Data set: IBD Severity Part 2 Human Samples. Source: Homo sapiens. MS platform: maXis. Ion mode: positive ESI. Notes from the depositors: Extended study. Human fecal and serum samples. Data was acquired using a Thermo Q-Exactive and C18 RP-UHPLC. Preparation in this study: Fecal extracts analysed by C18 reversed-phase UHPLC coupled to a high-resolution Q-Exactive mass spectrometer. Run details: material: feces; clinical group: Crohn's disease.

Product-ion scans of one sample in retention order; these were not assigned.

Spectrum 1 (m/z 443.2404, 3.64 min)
#peak_mz|Relative intensity
443.237|1.000
441.232|0.111
441.155|0.054
440.732|0.115
440.221|0.231
415.117|0.036
395.155|0.037
370.164|0.037
345.171|0.045
337.107|0.048
331.173|0.041
318.158|0.098
318.114|0.036
317.185|0.036
317.149|0.085
315.128|0.035
301.157|0.040
301.124|0.101
283.145|0.057
275.137|0.039
231.091|0.035
227.175|0.046
213.160|0.050
199.148|0.088
180.104|0.259
171.151|0.047
166.085|0.037
150.059|0.088
143.085|0.038
141.067|0.083
136.077|0.104
130.089|0.072
124.076|0.192
120.082|0.092
89.062|0.052
86.097|0.059

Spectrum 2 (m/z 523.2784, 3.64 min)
#peak_mz|Relative intensity
523.272|1.000
521.768|0.020
521.320|0.018
521.268|0.040
521.220|0.010
520.762|0.086
520.263|0.169
520.214|0.007
507.218|0.007
477.760|0.007
450.144|0.010
398.133|0.008
393.211|0.011
385.183|0.007
381.114|0.009
373.197|0.008
364.097|0.017
349.181|0.007
325.117|0.008
313.216|0.008
303.172|0.013
261.127|0.015
217.105|0.014
215.138|0.012
195.123|0.008
180.102|0.020
177.111|0.014
166.088|0.010
155.074|0.009
133.086|0.018
129.104|0.008
89.059|0.028

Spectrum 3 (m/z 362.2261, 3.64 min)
#peak_mz|Relative intensity
360.211|0.251
360.162|0.982
359.168|0.459
343.171|0.223
333.120|0.219
302.090|0.251
301.122|0.212
300.121|0.201
294.107|0.212
289.119|0.212
274.140|0.276
272.124|0.219
252.084|0.215
216.123|0.307
206.073|0.286
205.065|1.000
204.062|0.798
198.060|0.339
192.100|0.219
182.080|0.240
180.093|0.215
177.115|0.343
166.023|0.215
161.133|0.223
159.094|0.251
133.088|0.343
123.044|0.219
120.080|0.403
111.070|0.209
83.087|0.244
80.055|0.297
58.043|0.247

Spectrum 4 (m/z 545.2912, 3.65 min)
#peak_mz|Relative intensity
545.285|1.000
543.774|0.019
543.286|0.043
543.244|0.021
542.776|0.059
542.278|0.171
527.208|0.014
524.168|0.015
523.714|0.015
483.159|0.019
433.491|0.014
424.183|0.016
422.157|0.020
421.214|0.019
420.227|0.016
413.215|0.016
393.208|0.031
353.167|0.016
319.139|0.015
305.159|0.014
304.171|0.019
303.173|0.026
301.140|0.016
229.156|0.026
215.139|0.021
201.088|0.024
185.095|0.015
180.100|0.016
177.113|0.014
176.102|0.016
155.066|0.014
133.084|0.018
124.078|0.016
120.081|0.017
89.061|0.016
70.064|0.015

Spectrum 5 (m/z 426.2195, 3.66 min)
#peak_mz|Relative intensity
426.215|1.000
424.215|0.014
423.708|0.045
423.206|0.022
401.698|0.011
401.191|0.008
393.211|0.013
391.196|0.013
385.183|0.006
375.196|0.007
364.123|0.006
349.190|0.010
347.173|0.007
326.137|0.005
322.127|0.006
305.156|0.009
304.173|0.007
303.177|0.007
303.138|0.006
282.120|0.005
261.128|0.008
220.031|0.007
181.107|0.006
180.102|0.043
155.075|0.006
133.084|0.008
89.060|0.019
87.043|0.005
86.096|0.009

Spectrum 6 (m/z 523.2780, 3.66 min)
#peak_mz|Relative intensity
523.273|1.000
521.770|0.027
521.269|0.066
521.176|0.012
520.765|0.096
520.263|0.139
512.783|0.007
437.236|0.016
400.136|0.007
393.210|0.011
384.197|0.007
380.156|0.007
366.122|0.008
349.182|0.021
305.157|0.009
303.171|0.017
287.152|0.008
261.133|0.009
243.123|0.009
229.156|0.010
227.177|0.007
217.105|0.015
199.181|0.009
199.096|0.008
180.103|0.034
177.111|0.011
173.080|0.007
166.090|0.009
164.073|0.008
157.089|0.007
137.059|0.007
133.086|0.021
124.075|0.014
120.077|0.008
89.060|0.018
86.098|0.019

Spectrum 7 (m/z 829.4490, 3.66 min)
#peak_mz|Relative intensity
829.441|1.000
827.363|0.009
826.324|0.009
813.346|0.008
811.373|0.009
777.714|0.008
616.242|0.009
599.286|0.007
517.234|0.008
510.254|0.007
509.275|0.009
490.211|0.012
484.215|0.008
468.228|0.008
413.180|0.008
359.152|0.015
343.122|0.008
314.118|0.008
301.140|0.009
224.142|0.008
205.126|0.021
183.079|0.009
182.080|0.011
175.104|0.008
89.061|0.013

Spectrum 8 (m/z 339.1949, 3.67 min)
#peak_mz|Relative intensity
182.081|0.106
165.074|0.097
164.071|1.000
137.079|0.058
136.076|0.702
124.075|0.073

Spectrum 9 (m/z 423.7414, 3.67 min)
#peak_mz|Relative intensity
422.162|0.113
421.183|0.134
421.147|0.066
402.198|0.052
399.157|0.066
396.155|0.060
383.161|0.079
379.182|0.065
375.202|0.091
367.117|0.056
364.119|0.100
363.127|0.145
361.103|0.071
351.177|0.055
349.194|0.071
347.169|0.075
345.111|0.173
334.088|0.052
303.138|0.055
298.135|0.055
285.125|0.056
282.114|0.056
280.117|0.068
272.146|0.066
264.063|0.055
256.049|0.126
238.042|0.109
220.027|0.120
186.093|0.058
181.108|0.156
180.103|1.000
99.048|0.085
90.975|0.069
84.082|0.052
69.034|0.053

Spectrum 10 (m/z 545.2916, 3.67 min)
#peak_mz|Relative intensity
545.286|1.000
543.778|0.034
543.282|0.149
543.211|0.038
543.154|0.026
542.782|0.070
542.276|0.148
528.699|0.028
525.299|0.035
451.207|0.028
423.178|0.026
422.159|0.041
421.216|0.027
418.202|0.040
400.189|0.027
400.128|0.033
361.171|0.047
349.181|0.038
334.145|0.038
306.188|0.030
305.157|0.027
303.171|0.040
290.158|0.031
255.131|0.032
243.136|0.030
230.152|0.026
229.156|0.033
215.141|0.031
215.101|0.036
185.129|0.037
182.082|0.053
180.102|0.074
133.088|0.053
89.058|0.037
86.097|0.031
72.082|0.026

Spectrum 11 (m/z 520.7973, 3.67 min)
#peak_mz|Relative intensity
519.252|0.326
519.212|0.345
519.178|0.329
518.270|0.282
518.220|0.303
500.126|0.212
498.257|0.222
464.242|0.193
427.188|0.188
423.205|0.188
398.144|0.230
394.207|0.185
393.210|0.462
393.169|0.345
377.157|0.243
363.118|0.185
361.136|0.185
349.188|0.389
319.172|0.201
305.155|0.381
303.171|0.488
287.148|0.339
261.131|0.519
217.102|0.347
203.098|0.235
182.080|0.470
180.102|0.621
177.110|0.264
173.125|0.188
173.081|0.436
156.082|0.217
155.070|0.261
133.087|1.000
126.093|0.217
89.060|0.770
87.045|0.224

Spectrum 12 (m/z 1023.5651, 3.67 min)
#peak_mz|Relative intensity
1023.554|1.000
851.045|0.064
795.301|0.045
699.212|0.046
689.320|0.047
285.159|0.047

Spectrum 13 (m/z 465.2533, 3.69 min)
#peak_mz|Relative intensity
465.248|1.000
463.748|0.023
463.679|0.018
463.232|0.045
463.201|0.033
462.744|0.055
462.237|0.131
462.201|0.055
449.233|0.020
446.177|0.018
440.734|0.019
435.217|0.018
386.246|0.017
378.191|0.021
375.108|0.018
347.130|0.024
334.144|0.017
329.145|0.017
323.171|0.021
309.185|0.020
296.150|0.031
295.141|0.065
294.136|0.180
293.129|0.019
279.111|0.017
272.149|0.017
233.107|0.017
227.177|0.020
225.126|0.017
222.113|0.018
180.106|0.069
120.081|0.065
114.105|0.020
110.072|0.022
89.061|0.018
86.095|0.031

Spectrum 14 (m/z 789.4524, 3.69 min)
#peak_mz|Relative intensity
789.443|1.000
787.346|0.011
786.414|0.052
785.512|0.011
785.414|0.032
756.229|0.009
706.749|0.009
695.275|0.009
590.168|0.012
579.220|0.009
572.337|0.009
530.270|0.009
472.182|0.013
436.090|0.011
395.249|0.009
372.191|0.010
305.189|0.008
229.163|0.013
197.130|0.011
180.102|0.020
177.114|0.008
133.087|0.016
106.069|0.010
86.098|0.009

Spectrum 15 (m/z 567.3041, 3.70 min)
#peak_mz|Relative intensity
567.298|1.000
565.287|0.042
564.789|0.083
564.290|0.099
564.193|0.012
556.810|0.020
556.273|0.021
551.288|0.012
550.217|0.013
546.275|0.011
530.170|0.013
505.199|0.011
498.258|0.018
449.149|0.012
437.233|0.017
427.185|0.011
420.117|0.011
415.099|0.012
389.203|0.013
341.215|0.014
331.180|0.016
313.144|0.011
305.156|0.011
284.118|0.013
263.148|0.011
217.107|0.031
180.101|0.030
177.111|0.017
136.082|0.014
133.088|0.018
129.103|0.011
126.091|0.012
124.077|0.015
120.084|0.013
116.071|0.011
86.097|0.023

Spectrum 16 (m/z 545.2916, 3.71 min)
#peak_mz|Relative intensity
545.286|1.000
543.783|0.018
543.279|0.044
542.778|0.092
542.279|0.094
542.208|0.007
534.293|0.006
437.235|0.006
423.182|0.005
393.208|0.011
349.188|0.008
332.171|0.005
305.157|0.013
291.171|0.005
261.133|0.015
243.121|0.006
217.106|0.008
180.101|0.011
177.114|0.008
173.078|0.006
155.070|0.007
133.086|0.028
89.060|0.024

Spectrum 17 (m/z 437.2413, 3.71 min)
#peak_mz|Relative intensity
437.237|0.779
435.285|0.249
435.228|0.907
420.141|1.000
419.227|0.597
393.208|0.571
391.198|0.415
379.093|0.265
378.098|0.793
375.201|0.498
349.186|0.427
347.165|0.476
331.173|0.298
317.147|0.200
310.132|0.217
305.157|0.466
301.091|0.219
177.110|0.476
175.095|0.269
166.087|0.532
144.078|0.208
143.069|0.190
133.086|0.836
126.091|0.221
120.081|0.385
111.043|0.425
100.055|0.192
99.044|0.285
89.060|0.816
87.045|0.399
69.035|0.405

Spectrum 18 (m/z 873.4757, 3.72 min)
#peak_mz|Relative intensity
873.466|1.000
871.315|0.013
869.500|0.010
807.655|0.011
701.204|0.010
552.181|0.011
528.183|0.016
500.249|0.011
476.176|0.011
458.146|0.010
431.190|0.011
403.088|0.018
348.167|0.017
347.161|0.034
345.147|0.013
331.155|0.013
305.189|0.022
296.017|0.010
185.128|0.011
180.101|0.039
177.113|0.013

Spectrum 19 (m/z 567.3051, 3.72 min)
#peak_mz|Relative intensity
567.299|1.000
565.799|0.014
565.351|0.019
565.292|0.089
565.186|0.019
564.793|0.118
564.291|0.181
547.108|0.012
545.211|0.015
529.206|0.012
528.253|0.017
523.225|0.013
511.196|0.012
451.217|0.013
440.202|0.013
439.204|0.014
375.199|0.014
349.196|0.013
305.156|0.017
303.171|0.018
292.132|0.015
287.154|0.013
283.173|0.016
272.153|0.015
261.129|0.026
196.097|0.014
195.121|0.012
182.081|0.012
180.099|0.018
177.112|0.036
133.085|0.071
126.089|0.016
116.067|0.012
89.060|0.043
87.045|0.012
74.059|0.012

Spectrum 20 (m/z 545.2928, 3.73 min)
#peak_mz|Relative intensity
545.286|1.000
543.776|0.013
543.275|0.042
543.221|0.011
543.178|0.016
542.779|0.065
542.277|0.138
542.221|0.011
542.173|0.011
393.215|0.011
375.200|0.012
361.168|0.016
331.175|0.014
327.201|0.012
303.172|0.019
287.151|0.022
243.126|0.014
229.157|0.018
221.138|0.016
217.106|0.012
215.139|0.013
206.115|0.011
199.098|0.023
195.126|0.013
180.100|0.012
177.112|0.020
175.095|0.017
166.086|0.016
155.068|0.017
137.059|0.012
134.089|0.010
133.086|0.132
120.081|0.015
95.048|0.016
89.059|0.083
87.045|0.011

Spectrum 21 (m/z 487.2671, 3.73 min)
#peak_mz|Relative intensity
487.261|1.000
485.308|0.141
485.255|0.023
484.756|0.090
484.302|0.351
484.253|0.145
439.299|0.016
438.294|0.045
395.292|0.017
363.160|0.023
361.174|0.015
360.170|0.014
343.164|0.023
303.171|0.037
263.139|0.014
261.157|0.018
243.132|0.022
180.104|0.037
168.102|0.014
166.091|0.021
156.078|0.021
116.071|0.017
101.060|0.016
89.060|0.030
72.081|0.017

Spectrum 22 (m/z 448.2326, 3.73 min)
#peak_mz|Relative intensity
448.229|1.000
446.246|0.027
446.197|0.031
445.720|0.063
445.270|0.026
445.222|0.048
435.222|0.025
403.202|0.024
387.191|0.022
347.167|0.022
333.159|0.023
329.143|0.026
326.183|0.022
325.129|0.021
323.156|0.022
309.118|0.026
308.112|0.029
304.139|0.022
303.177|0.041
297.117|0.020
293.176|0.025
291.134|0.021
275.153|0.032
270.076|0.020
261.144|0.021
242.151|0.020
199.064|0.020
181.109|0.023
180.103|0.019
177.112|0.024
168.065|0.022
144.072|0.019
126.091|0.060
124.076|0.023
120.082|0.033
86.096|0.022

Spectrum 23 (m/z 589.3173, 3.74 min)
#peak_mz|Relative intensity
589.313|1.000
587.789|0.014
587.305|0.045
587.259|0.029
586.808|0.073
586.304|0.123
586.226|0.013
578.318|0.009
560.223|0.008
446.150|0.008
437.236|0.008
420.236|0.008
401.113|0.008
399.137|0.008
393.208|0.017
364.176|0.008
349.185|0.018
305.159|0.019
303.173|0.014
300.061|0.009
289.177|0.009
287.148|0.010
273.161|0.008
263.132|0.011
227.177|0.009
227.106|0.008
195.122|0.010
183.111|0.009
181.105|0.008
180.098|0.011
177.111|0.014
133.087|0.024
120.084|0.008
116.071|0.008
112.038|0.010
89.059|0.022

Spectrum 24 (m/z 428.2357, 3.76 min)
#peak_mz|Relative intensity
428.232|1.000
426.723|0.049
426.215|0.110
425.722|0.053
425.225|0.100
412.183|0.029
411.187|0.031
410.160|0.028
409.146|0.030
408.136|0.029
399.999|0.030
399.045|0.035
385.187|0.028
339.165|0.037
320.144|0.029
308.159|0.037
305.093|0.042
304.098|0.031
303.172|0.031
303.133|0.043
301.118|0.034
288.096|0.031
276.136|0.028
257.125|0.029
255.112|0.031
251.130|0.037
180.103|0.038
177.112|0.037
149.059|0.030
136.074|0.034
130.065|0.036
126.091|0.038
89.059|0.065
86.097|0.028

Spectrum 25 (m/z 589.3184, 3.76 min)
#peak_mz|Relative intensity
589.311|1.000
587.736|0.010
587.311|0.057
587.255|0.023
587.197|0.011
586.809|0.076
586.301|0.109
586.189|0.011
578.832|0.010
552.300|0.011
517.169|0.012
482.269|0.010
459.284|0.014
393.212|0.023
375.199|0.017
349.185|0.021
331.160|0.010
327.204|0.010
303.165|0.013
287.150|0.015
283.176|0.014
262.136|0.010
261.131|0.013
252.124|0.010
245.135|0.013
239.147|0.017
230.110|0.015
221.134|0.010
201.120|0.014
180.099|0.013
177.113|0.040
134.088|0.011
133.086|0.083
120.084|0.016
89.059|0.048
86.096|0.011

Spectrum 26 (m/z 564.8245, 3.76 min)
#peak_mz|Relative intensity
563.290|0.634
562.330|0.098
562.272|0.122
562.230|0.149
556.301|0.136
545.703|0.099
525.284|0.137
519.317|0.149
503.287|0.106
499.285|0.096
481.258|0.185
437.235|0.214
437.151|0.112
424.172|0.099
393.213|0.305
349.178|0.165
331.172|0.311
327.200|0.145
305.160|0.257
287.152|0.209
272.152|0.104
265.130|0.123
239.149|0.239
217.106|0.222
215.143|0.098
199.095|0.131
181.109|0.104
180.103|0.206
177.112|0.394
159.090|0.101
155.067|0.110
137.062|0.094
133.085|1.000
111.047|0.096
95.048|0.105
89.060|0.617

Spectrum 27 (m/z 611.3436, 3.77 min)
#peak_mz|Relative intensity
609.325|0.591
608.816|0.281
608.316|0.716
592.318|0.077
591.315|0.135
586.797|0.060
586.299|0.078
566.307|0.072
565.306|0.074
487.262|0.363
486.259|0.888
485.250|0.091
484.244|0.134
483.243|0.052
472.270|0.057
471.273|0.231
470.266|1.000
469.254|0.133
468.244|0.099
466.232|0.158
437.241|0.052
347.176|0.062
346.189|0.140
345.181|0.928
344.172|0.844
343.165|0.755
325.158|0.053
305.158|0.064
303.167|0.052
299.151|0.051
291.175|0.056
180.102|0.180
129.101|0.054
126.091|0.092
89.061|0.063
86.096|0.080

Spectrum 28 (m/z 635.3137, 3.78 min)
#peak_mz|Relative intensity
635.307|0.224
511.229|0.050
510.223|0.064
467.240|0.058
466.232|0.048
344.169|0.235
343.166|1.000

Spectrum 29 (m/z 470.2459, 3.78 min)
#peak_mz|Relative intensity
470.241|1.000
468.304|0.063
468.229|0.012
468.135|0.012
467.734|0.016
467.231|0.055
454.239|0.011
450.297|0.015
431.193|0.013
429.116|0.010
423.120|0.012
416.207|0.010
408.171|0.010
383.232|0.009
349.124|0.009
348.172|0.020
347.173|0.103
346.116|0.012
345.185|0.014
343.156|0.010
339.231|0.010
243.169|0.014
187.111|0.009
182.089|0.023
181.106|0.009
180.101|0.030
177.113|0.012
166.087|0.018
156.078|0.025
133.088|0.010
126.092|0.011
125.096|0.009
110.068|0.010
99.988|0.009
99.047|0.013
89.059|0.012

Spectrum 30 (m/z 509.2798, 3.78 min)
#peak_mz|Relative intensity
509.275|1.000
507.262|0.057
507.171|0.025
506.766|0.069
506.261|0.093
503.220|0.017
493.261|0.015
490.193|0.021
481.268|0.012
473.124|0.010
447.201|0.011
437.231|0.016
395.147|0.015
393.214|0.017
382.164|0.013
364.137|0.010
343.175|0.018
337.137|0.020
310.130|0.011
307.150|0.012
305.159|0.012
303.168|0.021
297.121|0.014
263.130|0.011
223.093|0.010
217.108|0.017
211.114|0.013
211.081|0.011
204.119|0.013
180.104|0.036
177.115|0.017
156.077|0.011
144.078|0.013
133.085|0.018
129.102|0.021
120.080|0.031

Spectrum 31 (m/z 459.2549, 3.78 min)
#peak_mz|Relative intensity
457.194|0.270
457.157|0.168
456.237|0.208
440.365|0.153
437.240|0.222
435.226|0.143
419.217|0.182
415.300|0.179
414.302|0.898
413.077|0.131
393.202|0.143
391.197|0.199
349.185|0.191
341.138|0.266
333.118|0.131
331.169|0.134
331.091|0.132
323.162|0.132
321.135|0.134
317.145|0.180
305.161|0.266
245.186|0.194
231.171|0.278
227.179|0.218
213.167|0.295
199.180|0.515
185.166|0.441
181.103|0.208
180.103|1.000
157.062|0.143
133.086|0.292
126.092|0.337
95.050|0.132
89.062|0.230
86.097|0.306

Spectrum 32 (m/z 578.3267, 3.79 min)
#peak_mz|Relative intensity
576.211|0.070
565.277|0.082
521.250|0.114
503.248|0.066
499.136|0.069
482.261|0.086
481.263|0.186
477.233|0.078
437.236|0.321
394.210|0.100
393.211|0.270
371.170|0.069
349.181|0.256
331.175|0.153
305.156|0.177
303.171|0.152
287.151|0.077
283.171|0.083
283.145|0.072
261.132|0.221
243.122|0.263
239.150|0.073
229.154|0.139
217.107|0.179
199.095|0.114
195.125|0.080
180.102|0.146
177.111|0.341
166.090|0.145
155.070|0.064
144.078|0.068
133.086|1.000
113.060|0.068
95.050|0.107
89.060|0.743
87.044|0.183

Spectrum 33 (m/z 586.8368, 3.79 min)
#peak_mz|Relative intensity
584.279|0.077
584.173|0.120
578.830|0.116
578.315|0.232
565.280|0.125
481.267|0.134
438.236|0.081
437.234|0.249
393.211|0.305
375.204|0.090
371.231|0.089
350.189|0.098
349.184|0.330
331.175|0.139
305.157|0.146
303.167|0.080
299.137|0.085
287.146|0.111
261.133|0.287
243.124|0.175
239.150|0.114
229.155|0.110
217.106|0.180
199.098|0.118
180.103|0.147
177.113|0.357
173.081|0.098
155.070|0.087
137.060|0.104
133.086|1.000
131.071|0.100
89.060|0.658
87.043|0.103

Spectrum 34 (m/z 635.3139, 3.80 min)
#peak_mz|Relative intensity
635.308|0.226
633.337|0.095
511.230|0.055
510.224|0.060
467.241|0.058
466.234|0.054
344.169|0.227
343.166|1.000

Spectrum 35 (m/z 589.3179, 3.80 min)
#peak_mz|Relative intensity
589.311|1.000
587.808|0.012
587.306|0.058
586.805|0.064
586.301|0.125
586.052|0.005
578.825|0.007
481.263|0.008
437.236|0.018
393.210|0.015
349.180|0.008
305.158|0.009
261.131|0.010
243.123|0.006
217.107|0.009
133.086|0.031
89.060|0.025

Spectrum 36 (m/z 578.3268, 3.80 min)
#peak_mz|Relative intensity
578.321|0.269
576.325|0.124
576.293|0.106
575.279|0.103
565.283|0.135
525.286|0.126
482.269|0.106
481.264|0.300
438.242|0.087
437.234|0.488
394.216|0.111
393.209|0.764
350.191|0.123
349.182|0.445
305.155|0.331
287.149|0.266
261.131|0.358
243.124|0.201
239.149|0.118
230.115|0.097
229.156|0.146
217.105|0.513
215.140|0.151
199.095|0.154
181.104|0.094
180.103|0.139
177.112|0.302
175.098|0.094
155.069|0.100
133.085|0.828
131.071|0.087
129.052|0.193
111.042|0.139
89.060|1.000
87.043|0.084
81.034|0.093

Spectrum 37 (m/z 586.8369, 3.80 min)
#peak_mz|Relative intensity
585.279|0.123
584.285|0.101
579.323|0.107
578.325|0.221
569.299|0.081
565.275|0.080
558.018|0.096
525.286|0.144
481.262|0.249
437.236|0.339
393.214|0.379
349.183|0.166
331.177|0.147
305.156|0.209
303.172|0.142
287.151|0.227
262.139|0.109
261.130|0.287
229.157|0.077
217.108|0.104
200.104|0.089
199.098|0.112
195.123|0.107
180.098|0.119
177.112|0.453
175.095|0.073
173.077|0.128
155.072|0.075
134.088|0.076
133.086|1.000
129.053|0.069
113.058|0.112
111.044|0.182
89.060|0.655
87.045|0.088
86.097|0.074

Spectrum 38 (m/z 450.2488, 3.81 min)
#peak_mz|Relative intensity
450.243|1.000
448.727|0.037
448.347|0.015
448.234|0.103
447.736|0.044
447.237|0.047
447.153|0.014
436.217|0.014
435.213|0.016
434.186|0.020
424.153|0.018
421.203|0.017
408.152|0.022
389.099|0.016
327.124|0.019
323.177|0.016
303.172|0.021
303.148|0.015
301.148|0.021
280.136|0.013
279.213|0.013
236.092|0.016
235.073|0.014
210.120|0.016
204.110|0.015
180.104|0.046
177.111|0.017
168.103|0.030
166.087|0.018
144.077|0.058
130.089|0.017
126.091|0.035
120.082|0.018
111.042|0.017
86.101|0.016

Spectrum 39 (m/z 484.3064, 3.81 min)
#peak_mz|Relative intensity
484.301|1.000
479.247|0.078
467.294|0.144
466.291|0.353
463.258|0.122
439.296|0.077
438.300|0.562
438.240|0.069
435.216|0.085
422.294|0.078
421.285|0.088
420.288|0.491
392.189|0.058
391.195|0.080
387.159|0.058
376.202|0.062
375.131|0.062
347.160|0.063
345.149|0.258
328.169|0.060
293.213|0.109
227.070|0.067
202.084|0.116
180.103|0.274
157.082|0.096
156.077|0.602
151.111|0.067
133.085|0.156
126.093|0.083
119.089|0.083
112.088|0.121
110.071|0.776
93.044|0.090
89.061|0.172
84.082|0.120
83.062|0.074

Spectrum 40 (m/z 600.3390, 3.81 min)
#peak_mz|Relative intensity
600.336|0.297
598.359|0.170
598.303|0.134
598.238|0.167
597.356|0.137
575.289|0.096
569.325|0.087
565.284|0.143
556.223|0.092
481.259|0.107
437.237|0.220
419.225|0.086
415.203|0.094
394.217|0.086
393.210|0.264
375.127|0.087
349.184|0.253
341.143|0.122
331.177|0.112
327.172|0.106
319.168|0.181
305.158|0.223
303.166|0.096
293.187|0.085
287.147|0.096
261.133|0.219
217.104|0.241
215.139|0.148
180.104|0.211
177.110|0.144
153.055|0.115
133.086|1.000
131.074|0.105
129.056|0.130
89.060|0.933
87.045|0.117
